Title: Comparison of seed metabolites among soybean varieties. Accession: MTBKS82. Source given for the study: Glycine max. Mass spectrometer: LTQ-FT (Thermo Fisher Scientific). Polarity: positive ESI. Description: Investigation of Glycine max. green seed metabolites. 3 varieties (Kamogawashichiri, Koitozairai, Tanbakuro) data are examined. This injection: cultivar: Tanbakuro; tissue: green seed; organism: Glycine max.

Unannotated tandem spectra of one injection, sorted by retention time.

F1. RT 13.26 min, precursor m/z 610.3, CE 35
195.2=119
224.3=34
236.3=70
337.3=32
365.3=94
366.3=39
368.2=89
395.3=48
397.2=999
398.4=202
399.4=42
436.3=112
437.3=35
448.3=902
449.3=216
450.3=32
577.3=177
578.4=75

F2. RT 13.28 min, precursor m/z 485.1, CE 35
146.1=137
305.0=69
323.0=999

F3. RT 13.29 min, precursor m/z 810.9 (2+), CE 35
665.8=194
666.6=144
679.8=490
680.5=533
722.7=267
727.6=78
736.4=885
737.1=999
788.1=200
789.0=73
793.5=86
994.5=98
1065.5=167
1066.5=90
1164.5=312
1165.5=200
1221.7=180
1222.7=96

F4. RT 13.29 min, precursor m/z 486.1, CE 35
146.1=92
304.9=45
323.1=999
324.2=105

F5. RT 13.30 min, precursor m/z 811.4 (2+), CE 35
666.1=165
680.2=567
681.1=112
722.6=165
727.8=62
736.7=999
737.6=210
788.1=115
793.1=73
793.9=52
994.5=53
1065.5=88
1066.5=44
1164.6=209
1165.6=134
1166.6=53
1221.6=94
1222.7=52

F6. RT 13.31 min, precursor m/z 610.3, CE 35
195.1=155
224.2=35
236.3=66
365.2=141
366.3=55
368.3=113
380.2=31
395.3=59
396.3=62
397.3=999
398.3=201
399.4=44
436.2=133
448.3=965
449.3=199
450.3=44
577.3=226
578.4=94

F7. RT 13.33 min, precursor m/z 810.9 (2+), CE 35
665.8=161
666.6=131
679.8=513
680.5=651
722.4=138
723.1=239
727.8=78
736.4=957
737.1=999
788.0=292
793.3=76
994.5=85
1065.5=128
1066.5=79
1164.6=310
1165.6=203
1221.9=96
1222.7=105

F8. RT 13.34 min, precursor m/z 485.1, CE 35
146.1=122
305.0=75
323.1=999
324.2=30

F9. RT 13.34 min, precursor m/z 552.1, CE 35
231.1=87
306.1=141
317.1=54
324.3=52
334.1=999
335.1=129
423.1=601
424.1=85
534.2=91
535.3=33

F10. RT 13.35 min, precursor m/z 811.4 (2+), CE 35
666.1=169
666.9=41
680.1=710
681.0=132
722.7=170
723.6=46
727.6=56
736.7=999
737.5=225
788.1=180
793.3=76
994.4=54
1065.5=94
1164.6=172
1165.6=146
1166.8=53
1221.6=66
1222.7=50

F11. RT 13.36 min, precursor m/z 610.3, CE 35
195.2=175
236.2=81
365.3=111
366.3=53
368.3=96
395.4=59
396.6=103
397.3=923
398.3=238
436.2=155
437.3=45
448.2=999
449.3=255
450.3=36
577.3=251
578.3=91
591.3=32
592.3=33

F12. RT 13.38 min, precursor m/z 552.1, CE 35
231.2=82
306.1=167
307.2=26
317.0=51
324.2=62
334.0=999
335.1=148
405.1=21
423.1=598
424.1=77
534.2=103

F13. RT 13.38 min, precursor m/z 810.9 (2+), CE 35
308.3=58
666.1=254
680.1=879
681.1=261
722.6=201
736.4=999
737.2=887
788.1=188
793.7=88
994.5=84
995.6=62
1065.5=130
1066.6=87
1164.6=257
1165.5=176
1166.6=54
1221.5=124
1222.6=115

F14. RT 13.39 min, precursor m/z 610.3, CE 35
174.2=49
195.1=210
236.2=76
365.3=159
366.2=41
368.2=78
395.4=53
396.4=82
397.3=999
398.3=201
399.5=43
436.3=133
448.3=948
449.3=239
450.3=43
577.4=228
578.5=63
592.4=45

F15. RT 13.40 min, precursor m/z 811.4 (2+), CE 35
666.0=131
667.1=47
680.1=543
681.1=103
722.4=71
723.2=109
727.8=39
736.7=999
737.7=148
788.2=155
789.0=51
793.6=63
1065.6=53
1066.6=39
1164.6=160
1165.6=142
1221.6=95
1222.6=56

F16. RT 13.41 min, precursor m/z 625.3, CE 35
195.1=41
354.3=60
363.2=27
368.2=23
381.3=77
395.3=197
396.3=28
411.4=44
413.3=574
414.3=148
448.3=25
450.5=32
534.3=26
593.4=176
594.5=31
607.3=999
608.3=320
609.0=40

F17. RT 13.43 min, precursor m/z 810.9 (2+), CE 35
666.0=281
680.0=999
681.1=189
722.7=306
727.4=91
728.3=105
736.4=803
737.1=938
738.0=93
788.2=253
793.6=122
994.5=85
1065.5=104
1164.6=335
1165.5=160
1166.8=77
1221.6=169
1222.6=108

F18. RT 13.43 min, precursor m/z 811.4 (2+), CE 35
666.1=168
680.1=607
681.1=170
722.5=89
723.2=75
727.8=53
736.7=999
737.6=154
788.2=163
793.6=66
994.5=36
1065.5=78
1066.6=49
1164.6=178
1165.6=110
1166.7=50
1221.6=74
1222.6=48

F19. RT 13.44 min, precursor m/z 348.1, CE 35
176.2=28
203.2=153
214.1=78
231.1=127
259.1=484
260.1=66
277.2=517
278.2=87
303.1=999
304.2=171
330.2=167
331.1=37

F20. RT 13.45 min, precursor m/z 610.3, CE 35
174.1=40
195.2=141
224.3=31
236.2=75
365.3=103
366.4=59
368.4=96
395.4=53
397.2=999
398.2=221
436.2=122
437.2=28
448.3=918
449.4=240
450.3=44
577.3=248
578.4=90
592.4=46

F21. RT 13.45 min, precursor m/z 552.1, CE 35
228.2=51
231.0=57
306.0=111
317.2=55
324.3=628
325.4=89
334.1=999
335.0=62
380.9=50
423.1=606
424.2=83
431.1=52
431.9=49
438.4=50
468.9=68
494.9=56
534.7=112
536.2=66

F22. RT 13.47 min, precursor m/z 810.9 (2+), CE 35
666.1=170
667.1=72
680.1=560
681.1=111
722.8=193
727.7=55
728.6=37
736.7=999
737.6=173
788.2=178
789.0=40
793.8=73
1065.5=63
1066.6=38
1164.6=168
1165.6=118
1221.5=91
1222.7=73

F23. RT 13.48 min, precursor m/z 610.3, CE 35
195.1=150
236.1=82
365.2=131
366.3=44
368.3=81
395.3=48
397.3=968
398.3=257
423.9=33
434.4=34
436.3=125
437.3=37
448.3=999
449.3=255
450.4=42
577.3=227
578.3=77
592.4=31

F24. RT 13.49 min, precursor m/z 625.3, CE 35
195.1=40
352.4=42
380.8=50
381.5=32
395.3=218
396.4=31
411.2=66
412.7=70
413.3=556
414.4=85
448.3=49
449.4=48
534.2=26
575.4=32
593.2=187
594.3=40
607.4=999
608.4=344

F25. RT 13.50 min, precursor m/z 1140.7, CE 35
879.6=21
1010.7=34
1053.6=54
1054.7=28
1081.6=999
1082.6=503
1083.6=203
1084.7=71
1111.7=31
1121.6=314
1122.7=92
1123.8=53

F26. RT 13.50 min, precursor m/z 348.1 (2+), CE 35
148.1=53
201.2=81
203.2=104
214.1=94
215.1=64
229.2=62
231.2=129
259.2=541
260.2=105
277.2=456
278.2=68
302.1=70
303.2=999
304.3=167
329.4=58
330.3=248
331.1=142
339.7=23

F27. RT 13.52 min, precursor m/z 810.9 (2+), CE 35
666.2=156
667.0=47
680.1=663
681.1=147
722.7=188
723.7=61
727.8=69
736.6=999
737.7=211
788.2=170
793.2=81
994.6=60
1065.5=98
1066.6=57
1164.6=194
1165.6=159
1221.6=92
1222.6=76

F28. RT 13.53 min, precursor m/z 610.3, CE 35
195.1=154
236.2=58
365.2=116
366.4=46
368.3=74
395.3=40
397.2=999
398.3=201
399.4=32
436.3=85
437.2=27
448.3=887
449.2=263
450.4=33
577.4=201
578.3=77
579.3=32
592.4=32

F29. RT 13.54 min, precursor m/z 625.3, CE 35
195.1=37
265.1=33
381.3=64
382.2=41
395.4=154
396.3=61
411.3=94
412.6=57
413.3=493
414.4=155
426.6=24
436.1=24
448.3=24
450.3=30
593.3=172
594.3=66
607.3=999
608.4=373

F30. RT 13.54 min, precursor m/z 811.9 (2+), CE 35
666.0=113
680.1=840
681.0=174
722.6=198
723.6=85
727.8=82
736.4=999
737.2=907
788.2=241
789.1=91
793.7=139
994.5=75
1065.6=100
1164.5=288
1165.6=194
1166.8=76
1221.7=91
1222.7=75

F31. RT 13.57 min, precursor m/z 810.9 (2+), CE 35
666.2=162
680.1=598
681.1=130
722.4=70
723.0=119
727.7=47
736.6=999
737.7=155
787.8=82
788.4=69
789.1=82
793.2=46
1065.5=72
1066.6=46
1164.6=184
1165.6=118
1221.6=82
1222.7=59

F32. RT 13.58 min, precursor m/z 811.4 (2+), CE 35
666.2=159
667.2=49
680.1=590
681.2=158
722.6=154
723.6=65
727.6=48
736.6=999
737.6=220
788.2=205
793.3=57
994.5=49
1065.6=79
1066.6=62
1164.6=168
1165.5=112
1221.7=101
1222.8=46

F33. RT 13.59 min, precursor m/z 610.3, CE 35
195.2=149
236.3=73
365.2=170
366.2=48
368.4=112
395.3=41
396.5=123
397.3=925
398.3=194
436.3=161
448.3=999
449.3=258
450.3=35
577.3=213
578.5=76
591.4=32
592.4=42
593.5=32

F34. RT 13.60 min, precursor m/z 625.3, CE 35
195.1=39
265.1=44
363.3=41
381.2=57
382.4=28
395.2=154
396.3=53
411.4=50
413.2=505
414.3=162
415.4=29
448.1=36
449.3=27
450.3=33
593.4=160
594.4=52
607.3=999
608.4=380

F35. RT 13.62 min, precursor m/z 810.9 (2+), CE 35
666.1=141
680.1=578
681.1=101
722.4=99
723.1=67
736.6=999
737.6=145
788.2=174
793.2=79
793.9=51
994.5=37
1065.5=87
1066.6=42
1164.6=181
1165.6=110
1166.6=48
1221.5=89
1222.6=53

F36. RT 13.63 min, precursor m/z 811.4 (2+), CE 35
665.8=154
666.7=154
680.1=952
681.2=146
722.6=272
723.6=66
727.7=80
736.3=999
737.1=869
738.1=91
788.1=319
793.1=143
1065.6=143
1066.7=75
1164.6=297
1165.5=225
1221.6=121
1222.7=109

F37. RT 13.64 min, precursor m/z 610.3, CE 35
195.2=128
224.3=37
236.2=86
365.3=106
366.3=44
368.3=99
369.3=34
395.4=43
396.4=71
397.3=999
398.3=247
436.2=120
448.3=939
449.3=258
450.4=36
577.3=196
578.4=88
592.3=41

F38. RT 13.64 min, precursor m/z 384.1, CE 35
136.1=24
165.1=54
175.1=111
182.2=399
183.2=33
203.0=298
204.0=21
315.0=60
348.0=129
349.1=20
366.1=999
367.1=132

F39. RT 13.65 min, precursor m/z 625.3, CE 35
195.1=40
265.1=43
292.3=27
350.7=27
364.2=25
381.2=75
395.4=147
396.3=40
411.4=66
413.2=639
414.4=75
448.1=40
593.3=107
594.4=39
597.3=27
607.4=999
608.4=367
609.4=29

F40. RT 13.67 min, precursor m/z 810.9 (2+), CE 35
665.8=105
666.6=121
679.8=320
680.6=332
722.7=156
736.6=999
737.6=181
788.0=111
788.7=68
793.4=83
994.5=67
1065.6=94
1066.5=47
1164.6=205
1165.7=91
1166.7=39
1221.6=78
1222.6=64

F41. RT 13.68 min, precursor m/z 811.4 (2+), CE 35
665.8=155
666.5=157
679.9=666
680.6=447
722.6=236
727.7=82
736.4=999
737.1=966
788.1=339
789.1=69
793.2=108
994.5=80
1065.7=124
1066.6=91
1164.6=291
1165.7=207
1221.7=130
1222.6=64

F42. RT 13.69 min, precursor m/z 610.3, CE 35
195.1=147
224.1=29
236.2=83
237.2=29
365.2=119
366.2=43
368.3=67
395.3=40
396.4=82
397.3=867
398.4=223
436.1=128
448.3=999
449.3=207
450.3=35
577.4=235
578.4=69
592.4=39

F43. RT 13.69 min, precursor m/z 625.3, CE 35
195.2=32
292.4=30
321.4=35
354.4=31
381.3=88
395.3=185
396.3=49
411.2=50
413.3=510
414.4=126
427.0=47
516.4=29
531.8=34
591.2=33
592.9=42
593.6=101
607.4=999
608.4=419

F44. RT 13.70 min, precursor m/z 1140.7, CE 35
1010.8=30
1011.8=25
1053.7=46
1054.6=34
1081.7=999
1082.7=454
1083.7=226
1084.7=64
1121.7=406
1122.6=301
1123.6=103

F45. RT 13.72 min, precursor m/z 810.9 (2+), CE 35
666.1=189
679.8=322
680.5=356
681.4=55
722.7=151
727.9=45
736.6=999
737.6=182
788.1=225
793.2=109
994.5=51
1065.5=100
1066.6=37
1164.6=173
1165.6=103
1166.7=37
1221.6=90
1222.7=49

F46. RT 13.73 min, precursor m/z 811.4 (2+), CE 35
665.8=88
666.6=101
679.9=300
680.5=395
681.5=54
722.8=154
727.8=62
736.7=999
737.6=150
788.2=175
789.1=61
793.4=99
1065.6=69
1066.6=57
1164.6=209
1165.6=76
1221.6=61
1222.7=40

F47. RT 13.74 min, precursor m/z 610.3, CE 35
195.1=161
236.3=67
365.4=135
366.4=37
368.3=108
380.3=30
395.4=34
396.6=118
397.3=946
398.3=227
399.4=31
434.3=45
436.3=126
448.3=999
449.3=222
450.3=47
577.3=267
578.2=59

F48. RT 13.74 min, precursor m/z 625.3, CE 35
195.1=30
265.3=31
381.1=70
382.3=27
395.3=156
396.4=28
411.4=88
412.6=58
413.4=474
414.3=87
450.4=30
534.2=31
591.5=31
593.4=120
594.4=53
607.3=999
608.4=348
615.3=32

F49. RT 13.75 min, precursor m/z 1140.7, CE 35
1010.6=37
1011.6=30
1053.7=83
1055.6=21
1081.7=999
1082.7=560
1083.6=195
1084.6=38
1121.7=381
1122.7=290
1123.6=104

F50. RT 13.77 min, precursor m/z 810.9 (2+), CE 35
666.1=168
667.1=48
680.1=708
681.1=135
722.6=150
727.6=51
736.6=999
737.5=193
787.8=145
788.6=90
793.2=109
994.5=42
1065.6=77
1066.6=45
1164.5=195
1165.5=119
1221.5=92
1222.5=50

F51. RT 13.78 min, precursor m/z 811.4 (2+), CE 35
665.9=155
666.6=143
680.1=974
681.0=202
722.4=147
723.2=158
727.8=95
736.4=999
737.1=797
738.0=74
788.1=322
789.2=73
793.6=121
1065.6=130
1066.7=96
1164.7=342
1165.7=172
1221.6=161

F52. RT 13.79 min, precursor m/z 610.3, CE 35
174.2=29
195.2=137
236.2=80
365.3=144
366.4=48
368.3=86
369.3=30
395.4=41
397.3=999
398.3=240
434.3=30
436.3=103
448.3=870
449.3=197
450.4=35
577.3=208
578.4=86
592.2=38

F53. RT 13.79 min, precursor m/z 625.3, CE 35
195.2=36
349.3=30
381.3=64
395.2=113
396.3=43
411.3=113
412.5=33
413.3=519
414.4=85
444.5=33
445.2=30
534.2=80
592.8=47
593.5=103
594.4=47
607.3=999
608.3=368
615.4=38

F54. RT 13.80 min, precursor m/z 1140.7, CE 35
898.7=29
1010.5=76
1011.5=21
1053.6=30
1081.7=999
1082.7=787
1083.8=209
1084.7=37
1111.9=37
1121.7=336
1122.7=138
1123.6=106
1124.7=37

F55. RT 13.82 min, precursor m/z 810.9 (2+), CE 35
666.1=184
680.1=619
681.0=121
722.7=191
723.7=60
727.6=44
728.6=35
736.6=999
737.6=181
788.3=211
793.4=88
994.5=43
1065.5=105
1066.6=45
1164.6=171
1165.5=103
1221.6=97
1222.7=52

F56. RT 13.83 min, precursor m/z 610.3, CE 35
195.1=161
196.3=24
236.2=109
365.2=130
366.3=65
368.3=89
396.2=32
397.3=999
398.3=258
399.4=30
434.3=36
436.3=122
437.4=42
448.2=883
449.3=241
450.3=27
577.3=247
578.4=82

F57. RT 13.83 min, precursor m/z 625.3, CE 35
265.1=64
322.2=40
354.1=33
381.3=113
382.4=32
395.4=165
396.3=47
411.4=121
413.2=527
414.3=141
448.3=33
516.4=63
533.7=40
593.2=185
594.4=42
607.3=999
608.4=360
615.5=67

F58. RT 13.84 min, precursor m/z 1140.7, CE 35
880.5=24
1010.8=40
1011.6=31
1053.8=29
1054.9=28
1081.6=999
1082.7=624
1083.6=297
1084.8=56
1111.6=20
1112.5=25
1121.7=426
1122.7=241
1123.6=107
1124.8=50

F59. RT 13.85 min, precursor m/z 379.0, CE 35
310.0=999
311.0=112
312.1=270

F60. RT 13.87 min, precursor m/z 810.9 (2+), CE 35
666.1=190
680.1=577
681.1=135
722.6=150
727.7=59
736.7=999
737.5=175
787.9=99
788.6=92
793.1=102
794.1=47
994.6=44
1065.4=72
1066.6=52
1164.6=174
1165.6=108
1221.6=95
1222.6=51

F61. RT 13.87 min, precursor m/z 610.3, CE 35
174.1=32
195.2=142
236.2=126
365.3=132
366.3=30
368.2=175
369.2=45
396.4=94
397.3=828
398.2=241
399.3=29
434.2=30
436.3=123
448.2=999
449.3=276
577.3=246
578.3=106
593.3=29

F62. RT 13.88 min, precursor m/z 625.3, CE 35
195.1=58
265.1=178
381.4=77
382.4=26
395.3=120
396.4=39
411.5=61
413.2=499
414.4=102
426.7=59
444.2=37
448.4=36
516.7=26
593.3=89
594.4=46
607.3=999
608.4=325
609.4=50

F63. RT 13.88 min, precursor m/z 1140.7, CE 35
1010.6=53
1053.7=35
1054.7=26
1081.7=999
1082.7=689
1083.7=140
1084.6=64
1111.9=25
1121.6=349
1122.6=200
1123.6=91
1124.7=32

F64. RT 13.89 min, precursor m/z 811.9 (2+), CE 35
666.1=149
680.1=569
680.9=84
722.6=148
727.4=46
736.7=999
737.6=206
787.9=70
788.6=111
793.2=75
994.5=41
1065.6=89
1066.5=53
1164.5=195
1165.5=107
1166.7=50
1221.6=73
1222.7=68

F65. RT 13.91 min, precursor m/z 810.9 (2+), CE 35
665.9=178
666.5=175
680.1=892
681.1=273
722.4=110
723.1=123
736.4=890
737.1=999
787.8=152
788.6=174
793.7=97
994.6=71
1065.6=108
1066.6=97
1164.6=250
1165.6=201
1221.6=125
1222.6=96

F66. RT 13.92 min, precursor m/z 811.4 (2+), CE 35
666.2=223
680.0=972
681.0=214
722.5=177
723.2=167
727.9=103
736.4=950
737.1=999
738.0=138
787.9=147
788.6=209
793.4=132
1065.5=136
1066.5=90
1164.6=323
1165.6=164
1221.6=106
1222.6=112

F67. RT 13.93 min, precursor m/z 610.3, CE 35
195.1=155
224.1=30
236.3=68
365.3=99
366.3=64
368.2=88
395.3=35
396.6=106
397.3=960
398.4=231
399.3=34
434.3=35
436.2=125
448.3=999
449.3=217
450.4=38
577.2=235
578.3=64

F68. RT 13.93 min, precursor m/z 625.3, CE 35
195.1=40
265.2=87
366.0=26
381.1=39
382.1=25
395.3=155
396.3=23
411.3=46
413.3=545
414.3=121
426.9=24
593.3=118
594.2=58
606.0=25
607.3=999
608.4=318
609.5=21
615.4=58

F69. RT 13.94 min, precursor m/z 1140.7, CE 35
1010.5=31
1012.8=27
1053.6=27
1054.7=34
1081.6=999
1082.7=437
1083.7=200
1084.7=62
1112.0=27
1121.7=448
1122.8=239
1123.7=94
1124.7=25

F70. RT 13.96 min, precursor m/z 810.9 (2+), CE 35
666.0=177
680.1=499
681.1=119
722.6=123
723.7=55
727.8=40
736.6=999
737.5=171
788.1=165
788.9=37
792.8=37
793.7=57
994.5=49
1065.6=74
1164.6=201
1165.7=113
1221.6=71
1222.6=53

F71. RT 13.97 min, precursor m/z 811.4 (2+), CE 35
666.1=236
679.8=409
680.5=569
722.7=223
727.7=79
736.4=816
737.1=999
788.2=242
789.2=81
793.3=103
994.5=69
1065.6=117
1066.6=99
1164.6=331
1165.6=131
1166.6=75
1221.6=115
1222.7=104

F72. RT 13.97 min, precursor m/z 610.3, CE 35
195.2=163
224.3=29
236.3=64
365.3=103
366.4=47
368.3=112
395.3=43
397.2=999
398.3=211
434.2=33
436.2=93
437.2=30
448.3=880
449.3=216
450.3=32
577.3=196
578.3=89
592.4=46

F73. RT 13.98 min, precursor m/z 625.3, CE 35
195.2=56
324.5=26
364.3=24
381.3=55
382.4=33
395.3=137
396.4=46
411.3=30
413.3=460
414.4=108
448.4=45
593.4=149
594.5=34
599.0=27
607.3=999
608.4=272
609.5=24
616.1=65

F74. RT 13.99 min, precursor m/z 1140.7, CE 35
1010.6=38
1011.6=64
1055.6=30
1081.6=999
1082.7=627
1083.7=258
1084.7=74
1111.5=21
1112.7=32
1121.7=303
1122.6=255
1123.5=71
